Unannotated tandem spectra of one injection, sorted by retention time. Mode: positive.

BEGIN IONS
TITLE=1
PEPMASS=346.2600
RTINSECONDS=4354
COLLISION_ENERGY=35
336.786 3
329.284 7
327.177 10
315.081 4
311.227 28
310.126 5
293.305 100
279.300 4
275.247 21
211.134 6
197.055 6
185.077 9
168.899 3
137.125 3
END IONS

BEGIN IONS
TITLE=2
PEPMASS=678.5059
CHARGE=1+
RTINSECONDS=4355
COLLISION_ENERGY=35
676.740 26
671.610 66
662.526 39
661.492 52
660.838 52
642.972 80
537.301 43
499.080 28
496.354 100
479.704 28
468.464 80
450.397 70
411.895 25
293.233 39
END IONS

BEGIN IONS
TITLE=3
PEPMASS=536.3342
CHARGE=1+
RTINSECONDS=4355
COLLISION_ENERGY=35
527.647 3
519.469 72
518.402 100
501.454 6
500.440 7
184.090 22
END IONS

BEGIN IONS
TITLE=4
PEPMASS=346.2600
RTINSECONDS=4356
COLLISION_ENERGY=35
329.244 24
328.234 30
311.280 58
293.198 100
279.299 5
227.144 5
208.919 5
207.171 4
197.005 4
168.999 11
157.019 4
155.019 5
151.087 4
113.104 4
END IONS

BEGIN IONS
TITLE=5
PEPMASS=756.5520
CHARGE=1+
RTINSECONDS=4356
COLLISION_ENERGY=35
738.337 100
720.756 40
719.658 35
713.224 26
651.624 30
638.984 38
631.977 91
597.541 37
571.371 57
566.473 37
502.587 29
494.661 27
367.412 56
262.197 52
END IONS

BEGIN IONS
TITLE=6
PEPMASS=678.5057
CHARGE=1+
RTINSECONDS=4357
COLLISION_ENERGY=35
669.969 57
662.646 25
661.036 75
643.515 23
598.470 71
577.989 33
571.147 41
564.094 21
537.772 37
496.515 40
468.327 100
389.278 37
354.256 30
291.709 36
END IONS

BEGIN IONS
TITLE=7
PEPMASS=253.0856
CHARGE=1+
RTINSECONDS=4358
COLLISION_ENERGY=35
238.245 64
235.247 49
225.177 19
217.263 19
211.176 17
196.857 13
189.231 15
179.220 9
172.895 8
150.955 100
146.846 9
133.109 7
129.060 16
127.098 7
END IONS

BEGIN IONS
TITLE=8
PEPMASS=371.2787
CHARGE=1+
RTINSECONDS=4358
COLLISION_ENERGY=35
353.330 100
335.296 3
293.358 4
279.199 27
261.323 10
253.274 2
243.167 6
END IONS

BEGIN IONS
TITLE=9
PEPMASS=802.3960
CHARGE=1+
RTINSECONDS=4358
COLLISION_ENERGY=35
784.284 100
766.340 14
764.528 5
756.521 4
748.356 24
730.448 6
640.319 77
622.026 10
586.428 11
556.316 25
538.315 5
490.102 10
472.323 11
368.362 5
END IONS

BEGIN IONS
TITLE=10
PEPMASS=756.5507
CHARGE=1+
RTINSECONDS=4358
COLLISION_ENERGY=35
720.294 20
709.947 29
644.310 39
626.687 17
615.422 91
614.601 16
597.529 72
497.811 96
478.569 55
431.182 37
417.068 43
370.452 100
300.022 15
295.271 38
END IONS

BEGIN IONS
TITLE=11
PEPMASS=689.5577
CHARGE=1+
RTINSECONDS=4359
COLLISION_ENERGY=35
680.288 5
671.633 100
666.820 8
658.106 14
645.826 19
576.509 10
563.019 5
527.171 7
399.157 9
325.257 7
303.360 6
296.087 5
284.290 18
189.945 11
END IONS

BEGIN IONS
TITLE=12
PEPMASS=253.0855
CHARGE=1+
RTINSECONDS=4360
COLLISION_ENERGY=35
238.136 21
235.099 19
225.154 13
207.097 8
197.009 8
179.213 4
177.114 5
175.071 5
169.049 6
165.091 4
158.966 5
152.062 7
151.053 100
102.920 4
END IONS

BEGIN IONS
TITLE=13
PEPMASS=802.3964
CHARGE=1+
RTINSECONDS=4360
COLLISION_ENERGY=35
784.251 100
766.265 42
756.676 6
748.520 12
659.444 6
640.340 43
622.485 12
621.859 13
604.236 11
586.214 9
556.221 53
518.229 5
472.524 6
350.656 5
END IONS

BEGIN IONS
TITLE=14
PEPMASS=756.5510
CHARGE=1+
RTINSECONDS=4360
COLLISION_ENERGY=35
704.097 100
697.327 16
686.663 81
671.541 27
625.452 35
615.629 67
613.658 26
584.247 42
496.836 50
476.281 74
367.396 24
295.229 16
261.167 94
254.780 10
END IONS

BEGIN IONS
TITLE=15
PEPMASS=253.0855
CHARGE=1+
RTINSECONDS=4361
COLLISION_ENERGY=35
253.085 73
239.002 11
238.102 23
235.255 11
225.968 6
225.104 9
197.078 5
194.101 5
179.107 4
169.157 4
167.140 4
151.873 7
150.935 100
129.080 17
END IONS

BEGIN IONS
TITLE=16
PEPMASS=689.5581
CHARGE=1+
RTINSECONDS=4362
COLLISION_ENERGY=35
671.585 100
660.840 4
659.261 46
651.405 9
623.126 5
599.141 11
555.214 4
538.283 16
509.149 6
443.124 11
303.105 8
302.294 7
271.899 8
240.225 6
END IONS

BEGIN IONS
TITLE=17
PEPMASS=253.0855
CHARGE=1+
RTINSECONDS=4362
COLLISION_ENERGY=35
238.042 23
236.218 15
226.133 15
225.178 4
218.174 4
197.215 8
193.973 4
185.033 6
168.987 5
152.918 6
152.046 30
151.016 100
129.018 15
END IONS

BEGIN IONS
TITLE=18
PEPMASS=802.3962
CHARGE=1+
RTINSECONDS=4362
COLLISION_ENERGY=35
784.405 100
783.781 8
766.438 20
765.769 18
755.372 5
748.513 8
730.629 6
698.513 7
640.229 69
622.303 41
617.521 6
604.161 12
556.219 36
538.685 16
END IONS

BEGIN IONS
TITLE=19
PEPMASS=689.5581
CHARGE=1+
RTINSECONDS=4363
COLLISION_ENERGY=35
671.610 100
635.589 3
612.355 5
603.670 9
599.520 5
596.280 5
577.035 5
531.423 3
509.144 3
403.276 21
379.247 7
342.197 6
284.292 5
176.869 3
END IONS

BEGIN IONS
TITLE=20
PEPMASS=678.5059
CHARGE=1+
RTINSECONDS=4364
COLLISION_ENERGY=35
663.579 38
661.047 52
660.429 51
659.546 67
633.798 50
606.647 22
496.676 25
495.763 22
493.674 20
468.255 100
450.535 49
386.207 35
352.286 31
342.327 23
END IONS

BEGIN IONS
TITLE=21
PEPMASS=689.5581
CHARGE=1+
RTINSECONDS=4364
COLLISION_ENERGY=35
673.640 100
672.690 97
655.307 10
621.914 53
603.314 19
547.447 10
545.245 16
533.827 9
529.656 12
491.556 15
443.334 10
333.121 16
303.324 15
297.353 7
END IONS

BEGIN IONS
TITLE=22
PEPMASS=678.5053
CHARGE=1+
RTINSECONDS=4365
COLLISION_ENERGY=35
663.090 36
660.639 21
659.864 100
632.937 23
591.026 12
560.542 15
555.120 9
509.505 25
492.247 24
468.176 37
465.799 27
450.494 24
384.085 7
253.109 9
END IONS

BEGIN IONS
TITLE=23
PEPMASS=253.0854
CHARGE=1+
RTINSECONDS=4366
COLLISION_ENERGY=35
239.053 11
238.008 14
226.107 5
225.199 14
197.052 8
194.035 3
179.090 4
152.046 14
150.983 100
128.976 14
END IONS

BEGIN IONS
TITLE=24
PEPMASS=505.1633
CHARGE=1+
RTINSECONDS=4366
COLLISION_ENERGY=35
496.055 21
487.408 8
486.451 35
476.678 6
469.305 9
461.493 5
423.841 6
409.074 5
404.373 6
391.307 10
389.187 9
388.139 6
255.255 6
253.135 100
END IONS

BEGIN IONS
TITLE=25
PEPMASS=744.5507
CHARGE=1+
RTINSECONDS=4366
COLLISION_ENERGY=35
727.446 3
692.540 2
604.637 100
603.923 21
322.818 2
END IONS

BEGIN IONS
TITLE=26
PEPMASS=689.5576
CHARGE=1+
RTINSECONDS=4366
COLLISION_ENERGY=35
679.169 25
674.045 27
673.443 84
672.523 100
634.731 10
602.638 14
575.362 10
571.455 14
550.522 14
540.272 14
397.363 11
361.305 10
313.126 12
301.147 13
END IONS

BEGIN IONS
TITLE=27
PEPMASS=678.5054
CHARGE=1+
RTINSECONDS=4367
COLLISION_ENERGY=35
660.376 100
650.693 58
648.753 44
617.059 50
598.680 30
517.564 41
514.752 37
513.387 61
496.402 43
489.443 23
450.476 66
444.943 29
407.183 47
391.394 28
END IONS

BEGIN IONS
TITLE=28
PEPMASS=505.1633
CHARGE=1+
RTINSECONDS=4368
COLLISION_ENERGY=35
496.486 12
487.170 6
486.352 18
475.993 4
472.825 4
455.085 5
446.378 5
445.292 3
441.080 3
431.334 3
404.229 4
355.284 4
253.123 100
242.109 4
END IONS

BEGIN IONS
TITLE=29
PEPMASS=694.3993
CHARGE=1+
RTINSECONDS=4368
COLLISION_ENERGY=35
677.136 19
676.448 24
675.592 15
661.696 24
659.448 34
653.037 10
588.556 9
572.532 14
514.523 29
497.267 40
353.358 100
335.168 16
303.013 7
261.270 11
END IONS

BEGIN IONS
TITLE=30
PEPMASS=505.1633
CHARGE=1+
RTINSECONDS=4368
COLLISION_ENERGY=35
497.467 21
496.428 100
488.436 23
487.535 47
470.379 28
457.074 35
454.716 23
421.432 26
338.124 18
321.232 15
288.054 14
254.171 85
253.121 98
225.999 16
END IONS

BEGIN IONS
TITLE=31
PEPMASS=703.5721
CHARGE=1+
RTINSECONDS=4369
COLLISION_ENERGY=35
686.431 26
685.437 100
632.056 4
626.531 8
365.357 2
364.349 2
353.048 3
END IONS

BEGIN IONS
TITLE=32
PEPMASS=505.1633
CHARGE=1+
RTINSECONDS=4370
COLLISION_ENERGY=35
496.115 5
495.313 4
490.727 5
487.377 14
486.427 10
468.252 3
461.124 4
456.401 5
454.992 3
387.674 3
372.046 3
358.203 3
253.116 100
227.143 3
END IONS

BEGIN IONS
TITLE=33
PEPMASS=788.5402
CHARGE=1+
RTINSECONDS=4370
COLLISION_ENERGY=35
769.302 3
753.080 3
752.313 4
690.526 3
636.871 2
603.547 100
602.249 7
END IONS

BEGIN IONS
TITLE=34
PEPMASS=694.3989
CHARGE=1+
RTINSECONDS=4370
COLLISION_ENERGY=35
676.540 39
675.697 17
658.662 39
634.784 7
618.312 7
568.419 9
515.137 18
514.318 28
497.373 7
479.217 9
353.319 100
349.194 10
335.418 12
242.831 15
END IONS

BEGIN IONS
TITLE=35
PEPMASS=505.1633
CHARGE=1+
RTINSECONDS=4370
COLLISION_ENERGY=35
497.563 32
496.598 35
489.448 8
488.271 14
487.399 17
470.393 5
447.684 16
429.151 7
402.254 7
389.092 11
365.382 8
338.371 7
254.196 59
253.155 100
END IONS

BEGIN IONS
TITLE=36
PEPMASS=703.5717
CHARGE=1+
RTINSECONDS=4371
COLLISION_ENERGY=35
692.615 3
686.542 20
685.468 100
661.071 5
657.864 3
626.460 7
476.799 2
443.516 2
END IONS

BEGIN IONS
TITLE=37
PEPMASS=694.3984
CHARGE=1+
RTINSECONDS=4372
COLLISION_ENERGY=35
684.826 6
676.329 11
675.542 10
659.144 7
567.619 10
515.233 25
514.473 36
513.509 7
497.383 8
441.933 7
353.181 100
335.028 19
282.249 6
261.214 16
END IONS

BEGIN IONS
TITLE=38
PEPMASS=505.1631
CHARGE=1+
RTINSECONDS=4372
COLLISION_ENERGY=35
496.520 24
489.458 9
488.440 48
487.576 19
475.320 9
469.810 14
464.505 12
463.303 15
392.392 11
379.443 28
372.302 8
335.131 11
254.131 71
253.106 100
END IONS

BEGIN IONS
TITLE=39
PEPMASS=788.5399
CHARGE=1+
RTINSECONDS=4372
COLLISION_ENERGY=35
752.213 2
603.659 100
603.039 30
END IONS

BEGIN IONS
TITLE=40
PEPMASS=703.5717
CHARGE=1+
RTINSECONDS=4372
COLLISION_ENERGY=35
687.477 75
686.459 100
679.377 17
673.393 6
646.583 6
644.186 3
583.652 5
575.162 4
569.203 3
504.748 3
381.148 3
380.350 4
365.373 3
244.260 4
END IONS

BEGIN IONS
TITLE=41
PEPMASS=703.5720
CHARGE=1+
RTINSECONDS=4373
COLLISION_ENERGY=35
685.528 100
680.959 4
626.476 2
539.487 2
506.588 4
451.170 5
401.204 2
364.381 9
339.343 4
266.787 2
END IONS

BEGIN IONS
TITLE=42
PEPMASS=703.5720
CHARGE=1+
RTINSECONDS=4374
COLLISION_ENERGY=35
688.249 7
687.540 70
686.456 100
678.233 18
675.271 21
644.425 9
633.440 7
628.412 9
579.164 9
557.385 9
543.822 7
498.346 9
385.338 7
305.804 7
END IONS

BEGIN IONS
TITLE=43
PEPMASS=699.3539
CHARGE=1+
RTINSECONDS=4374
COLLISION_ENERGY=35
538.424 17
537.370 100
END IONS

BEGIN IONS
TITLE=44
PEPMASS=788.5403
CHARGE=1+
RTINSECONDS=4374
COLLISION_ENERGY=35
769.716 3
728.860 2
603.512 100
END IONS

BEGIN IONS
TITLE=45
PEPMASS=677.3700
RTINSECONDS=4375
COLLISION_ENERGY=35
659.483 50
633.416 31
617.171 52
605.686 18
575.252 37
571.407 18
562.117 55
488.962 19
448.673 30
364.342 100
313.706 27
309.238 20
243.272 17
183.235 24
END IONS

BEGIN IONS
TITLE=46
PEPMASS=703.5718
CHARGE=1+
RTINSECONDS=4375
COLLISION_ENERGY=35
685.577 100
684.930 20
673.710 3
626.474 11
622.257 3
577.763 4
541.654 2
540.395 4
538.340 2
450.814 4
364.371 5
END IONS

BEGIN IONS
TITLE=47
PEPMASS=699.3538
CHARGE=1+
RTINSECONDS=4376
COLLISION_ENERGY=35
538.374 17
537.417 100
END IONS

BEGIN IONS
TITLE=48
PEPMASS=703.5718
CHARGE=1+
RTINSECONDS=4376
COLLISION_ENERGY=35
696.282 4
688.357 5
687.565 32
686.472 100
669.495 3
624.326 6
623.589 13
579.098 16
571.528 5
561.019 7
515.421 3
453.070 7
353.058 4
324.760 3
END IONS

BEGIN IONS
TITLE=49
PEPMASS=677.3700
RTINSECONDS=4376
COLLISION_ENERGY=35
659.722 82
658.998 100
654.767 38
631.434 31
627.656 26
558.142 63
536.762 25
535.507 25
501.271 22
408.223 20
404.305 24
364.692 32
266.280 24
245.090 47
END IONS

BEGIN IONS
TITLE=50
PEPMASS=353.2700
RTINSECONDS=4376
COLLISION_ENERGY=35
343.721 7
335.322 28
317.345 5
309.085 2
297.169 2
279.323 7
263.181 9
261.304 100
245.268 3
243.191 29
177.055 3
173.048 3
163.062 5
END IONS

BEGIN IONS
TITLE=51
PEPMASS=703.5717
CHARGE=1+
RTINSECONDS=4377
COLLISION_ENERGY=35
685.488 100
656.207 2
577.379 4
568.228 4
554.294 3
540.376 6
451.232 4
449.982 7
378.402 3
364.072 3
339.302 2
END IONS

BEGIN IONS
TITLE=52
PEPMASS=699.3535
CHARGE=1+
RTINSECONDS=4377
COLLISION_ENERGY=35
538.492 17
537.388 100
END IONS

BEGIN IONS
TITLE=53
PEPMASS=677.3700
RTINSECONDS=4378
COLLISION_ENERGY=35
659.471 100
658.613 32
646.955 46
641.658 33
619.611 23
551.317 72
514.575 34
496.704 26
425.460 47
405.060 30
370.366 23
347.126 26
345.882 27
302.286 41
END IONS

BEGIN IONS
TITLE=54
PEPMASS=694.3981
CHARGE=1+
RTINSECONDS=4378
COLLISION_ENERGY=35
677.911 45
676.692 47
569.536 20
568.122 24
516.179 41
515.212 39
514.437 28
508.419 14
497.485 20
354.300 73
353.217 100
351.389 19
262.119 14
243.296 19
END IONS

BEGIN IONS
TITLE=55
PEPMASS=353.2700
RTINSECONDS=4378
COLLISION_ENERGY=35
335.283 30
309.075 2
297.266 3
279.253 10
263.207 9
261.209 100
233.237 2
187.088 4
177.131 4
173.128 3
163.135 3
159.083 2
149.035 2
END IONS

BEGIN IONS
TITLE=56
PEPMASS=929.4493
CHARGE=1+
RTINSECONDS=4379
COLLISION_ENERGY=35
912.963 18
911.102 64
855.319 18
802.791 100
715.135 26
672.521 32
647.044 52
631.339 42
590.966 23
569.040 19
559.121 32
550.534 27
503.877 22
269.215 28
END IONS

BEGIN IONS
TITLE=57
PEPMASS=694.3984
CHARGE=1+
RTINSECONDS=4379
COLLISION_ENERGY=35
677.902 34
674.490 40
649.367 22
638.808 61
569.924 50
568.830 100
515.974 84
514.869 22
507.191 23
443.035 23
354.180 82
353.189 100
334.330 25
276.197 21
END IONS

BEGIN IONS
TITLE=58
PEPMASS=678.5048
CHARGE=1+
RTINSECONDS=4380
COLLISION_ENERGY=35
669.462 35
661.226 99
647.295 50
619.193 32
513.325 31
507.827 42
496.676 68
495.548 35
478.577 100
468.304 53
441.729 38
427.233 47
426.398 77
422.291 30
END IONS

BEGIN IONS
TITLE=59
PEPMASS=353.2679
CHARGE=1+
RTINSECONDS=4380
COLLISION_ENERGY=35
343.729 3
335.320 32
309.149 3
279.248 10
263.293 6
261.263 100
245.250 3
243.160 28
233.232 2
187.187 3
177.105 3
165.006 2
163.171 5
161.124 2
END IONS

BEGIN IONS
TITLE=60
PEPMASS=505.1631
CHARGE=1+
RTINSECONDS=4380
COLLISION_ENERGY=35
499.187 25
497.544 100
489.391 56
447.995 28
341.368 14
311.310 29
284.326 12
279.076 26
277.105 22
254.992 66
254.072 44
253.186 41
233.063 15
197.034 15
END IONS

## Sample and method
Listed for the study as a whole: food metagenome, blank sample
Acquired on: LTQ-FT (Thermo Fisher Scientific)
Run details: food: Bread; organism: food metagenome
Title: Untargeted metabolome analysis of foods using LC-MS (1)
